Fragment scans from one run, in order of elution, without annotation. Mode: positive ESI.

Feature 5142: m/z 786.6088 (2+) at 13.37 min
55.054 4
57.070 6
60.044 4
67.054 9
81.070 11
83.085 7
86.096 9
93.070 5
95.085 9
97.101 5
107.085 4
184.073 100
286.117 4
393.322 6
394.320 11
395.324 6
645.578 7
696.314 4

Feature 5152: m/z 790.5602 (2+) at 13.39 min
57.070 9
67.054 10
69.070 7
71.085 11
81.070 12
83.085 9
85.101 8
86.096 12
95.085 17
97.101 9
109.101 10
121.101 6
135.117 8
184.073 100
185.076 10
252.269 5
264.268 34
605.548 56

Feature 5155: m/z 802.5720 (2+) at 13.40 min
67.054 2
81.070 2
86.096 8
95.085 4
120.966 8
125.000 3
164.008 7
184.073 100
185.077 3
264.268 2
661.554 3
759.530 4

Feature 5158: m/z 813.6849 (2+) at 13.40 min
86.096 8
120.966 3
125.000 4
146.981 3
184.073 100
207.998 3

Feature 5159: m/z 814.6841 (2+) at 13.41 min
86.096 9
184.073 100
185.077 10
207.998 2
262.252 11

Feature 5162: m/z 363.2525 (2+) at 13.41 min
57.070 89
149.023 100

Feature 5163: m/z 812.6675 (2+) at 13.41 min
57.070 39
69.070 18
71.086 45
81.070 29
85.101 29
86.096 16
95.085 42
97.101 15
109.101 21
120.966 24
146.981 15
184.073 100
207.998 69
538.490 37
539.492 34
552.504 27
553.509 19
812.667 66

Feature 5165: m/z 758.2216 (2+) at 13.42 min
57.070 9
71.086 8
73.047 24
91.057 40
120.966 11
149.045 20
167.055 35
184.073 65
225.043 17
239.094 30
281.051 11
285.009 9
299.061 100
344.976 14
355.070 19
359.028 56
415.035 14
429.088 9

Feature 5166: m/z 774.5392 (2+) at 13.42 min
60.081 2
86.096 10
124.937 2
125.000 3
167.980 6
184.073 100
185.077 7
185.990 3
186.078 3
264.268 9
774.535 7

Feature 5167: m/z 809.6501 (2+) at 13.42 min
85.101 3
86.096 38
97.101 3
120.966 4
121.100 3
125.108 3
138.417 3
146.982 46
184.073 61
329.604 3
364.357 3
413.232 3
516.413 3
577.608 3
626.584 100
750.575 39
756.952 3
809.646 6

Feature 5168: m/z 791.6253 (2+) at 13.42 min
86.096 8
95.086 2
125.000 3
184.073 100
185.077 4
264.267 3
265.271 2
606.553 6

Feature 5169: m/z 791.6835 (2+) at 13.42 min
86.096 8
95.085 2
124.999 3
184.073 100
185.077 5
264.268 4
265.271 2
606.548 6

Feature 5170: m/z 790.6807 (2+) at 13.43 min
57.070 4
67.054 2
69.070 3
71.085 4
81.070 4
83.085 4
85.101 2
86.096 8
95.086 6
97.101 2
109.101 4
125.000 3
184.073 100
185.077 13
186.078 3
264.268 13
605.549 14

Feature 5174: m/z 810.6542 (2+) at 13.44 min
57.070 33
71.085 42
81.070 20
83.085 15
85.101 26
86.096 18
95.085 39
97.101 11
109.101 21
146.982 17
184.073 23
239.235 11
523.472 11
537.486 100
551.502 53
565.518 16
627.588 41
751.576 14

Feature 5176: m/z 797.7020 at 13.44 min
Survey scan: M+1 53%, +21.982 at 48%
86.096 9
125.000 3
146.981 4
184.073 100
185.076 3

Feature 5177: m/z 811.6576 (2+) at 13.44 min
57.070 57
69.070 16
71.085 52
81.070 30
83.085 21
85.101 34
86.096 37
95.085 40
109.101 27
123.116 14
146.982 36
184.073 100
537.488 47
538.490 86
551.502 20
552.506 48
628.590 81
752.582 32

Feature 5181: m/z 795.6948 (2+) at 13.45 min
60.081 2
86.096 10
95.085 2
125.000 4
146.982 3
184.073 100
185.077 2

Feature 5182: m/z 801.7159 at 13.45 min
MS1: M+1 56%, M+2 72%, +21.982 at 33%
86.096 9
125.000 4
184.073 100
185.076 4
660.591 3

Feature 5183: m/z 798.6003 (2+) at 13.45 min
57.070 5
67.054 3
69.070 2
71.085 4
81.070 5
85.101 3
86.096 9
93.070 5
95.085 5
109.101 3
121.101 3
125.000 3
184.073 100
185.077 9
264.267 7
657.580 18

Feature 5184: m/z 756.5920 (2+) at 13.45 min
55.054 11
57.033 13
57.070 13
67.054 18
69.070 32
71.085 14
81.070 25
83.085 27
95.085 41
97.101 16
121.101 17
135.117 16
184.073 40
292.301 11
339.289 57
367.320 100
390.276 19
529.530 11

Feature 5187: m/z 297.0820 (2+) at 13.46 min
73.047 2
91.057 3
225.042 3
265.019 2
266.998 4
281.050 11
283.030 20
299.061 100

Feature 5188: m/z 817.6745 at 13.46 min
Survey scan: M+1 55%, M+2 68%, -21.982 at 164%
60.081 2
86.096 9
125.000 3
146.981 5
184.073 100
185.076 2
264.268 5
265.271 3
634.613 8
758.594 4

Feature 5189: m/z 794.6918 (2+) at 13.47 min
57.070 4
69.070 2
71.085 3
81.070 4
83.085 4
85.101 2
86.096 11
95.086 4
104.107 3
109.101 3
125.000 3
146.981 8
184.073 100
185.076 12
264.268 5
521.454 4
523.473 5
735.517 2

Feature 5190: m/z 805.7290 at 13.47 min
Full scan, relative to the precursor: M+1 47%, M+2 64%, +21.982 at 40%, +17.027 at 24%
86.096 9
120.966 3
125.000 3
184.073 100
185.077 4
186.077 2

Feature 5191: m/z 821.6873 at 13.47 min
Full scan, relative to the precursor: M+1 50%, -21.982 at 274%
57.070 2
59.077 2
86.096 20
120.966 9
124.999 3
146.981 23
164.008 9
184.073 100
264.268 7
265.272 7
268.284 3
269.835 2
466.668 3
474.418 3
638.625 36
680.565 7
762.622 17

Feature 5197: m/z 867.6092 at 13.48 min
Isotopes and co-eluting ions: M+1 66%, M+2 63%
86.096 59
91.992 11
120.090 8
146.982 64
184.074 74
185.078 12
306.732 9
384.826 10
385.670 10
626.582 100
687.258 10
750.577 77
809.655 24

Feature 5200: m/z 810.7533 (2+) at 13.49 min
57.070 39
71.085 37
81.070 24
83.085 23
85.101 30
86.096 43
95.085 39
97.101 14
109.101 24
123.117 14
146.981 54
184.073 38
264.267 17
537.487 89
551.503 44
626.585 14
627.588 100
751.576 35

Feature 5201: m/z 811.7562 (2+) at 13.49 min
57.070 28
71.086 28
81.070 15
83.085 12
85.101 19
86.096 43
95.085 30
97.101 8
109.101 14
123.117 10
146.982 44
184.073 97
537.485 20
538.491 49
551.500 10
552.506 23
628.590 100
752.583 43

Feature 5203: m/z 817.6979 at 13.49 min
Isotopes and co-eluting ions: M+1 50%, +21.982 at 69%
86.096 9
125.000 4
184.073 100
185.077 3
264.269 3
634.609 4

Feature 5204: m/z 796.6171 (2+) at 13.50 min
57.070 5
71.086 5
85.101 4
86.096 14
124.999 4
146.981 9
184.073 100
185.077 11
264.268 3
591.567 3
737.538 5

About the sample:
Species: Homo sapiens
MS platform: Thermo Q Exactive Orbitrap
Preparation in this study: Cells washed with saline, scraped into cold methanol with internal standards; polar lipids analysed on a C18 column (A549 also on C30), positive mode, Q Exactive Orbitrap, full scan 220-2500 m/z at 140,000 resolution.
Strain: A549
Time: 24 hours
Genotype: wild type
Material: lung cancer cells
Method: reversed phase C18, positive mode
Title: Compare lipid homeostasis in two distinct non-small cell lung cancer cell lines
